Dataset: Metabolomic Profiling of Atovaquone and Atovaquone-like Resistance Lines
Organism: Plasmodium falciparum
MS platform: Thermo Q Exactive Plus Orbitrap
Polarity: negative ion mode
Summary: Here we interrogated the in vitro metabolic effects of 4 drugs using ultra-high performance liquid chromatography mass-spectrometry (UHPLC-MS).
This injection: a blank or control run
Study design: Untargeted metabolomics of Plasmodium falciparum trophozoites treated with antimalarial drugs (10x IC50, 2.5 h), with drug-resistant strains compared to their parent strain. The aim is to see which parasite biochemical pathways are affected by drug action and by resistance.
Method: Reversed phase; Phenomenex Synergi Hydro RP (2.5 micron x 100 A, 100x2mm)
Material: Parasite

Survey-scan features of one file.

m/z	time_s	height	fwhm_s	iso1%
305.069	27	6.6e4	3	-
238.981	46	8.6e4	5	15
176.981	46	6.8e4	5	14
187.010	47	2.1e5	5	6
229.057	47	1.5e5	5	10
379.004	47	7.1e4	4	21
237.993	47	6.1e4	5	-
374.992	47	2.4e5	6	11
301.027	47	1.6e5	4	16
329.022	47	8.2e4	4	22
394.981	47	6.3e4	5	16
318.995	48	9.4e4	7	13
425.040	48	9.4e4	4	38
456.996	48	7.2e4	6	16
441.018	49	1.8e5	6	18
269.013	49	1.0e5	6	10
523.021	49	9.6e4	4	27
507.043	49	8.6e4	4	38
311.060	49	6.1e4	5	-
284.029	50	1.8e5	6	30
314.979	50	1.0e5	18	-
538.998	50	8.1e4	5	-
400.998	50	7.3e4	4	-
463.013	51	2.4e5	7	13
545.015	51	1.3e5	7	14
529.038	51	1.1e5	5	28
366.033	51	8.4e4	6	31
143.021	51	2.3e5	10	5
119.035	52	1.0e5	7	-
627.019	52	9.4e4	5	22
469.029	52	3.7e5	6	13
551.032	52	2.0e5	5	16
396.983	52	1.0e5	9	-
478.986	52	9.1e4	7	16
560.989	52	6.3e4	7	-
403.000	53	4.0e5	6	12
485.003	53	2.0e5	5	17
567.006	53	1.3e5	5	15
291.007	53	1.1e5	8	-
145.098	53	9.3e4	9	-
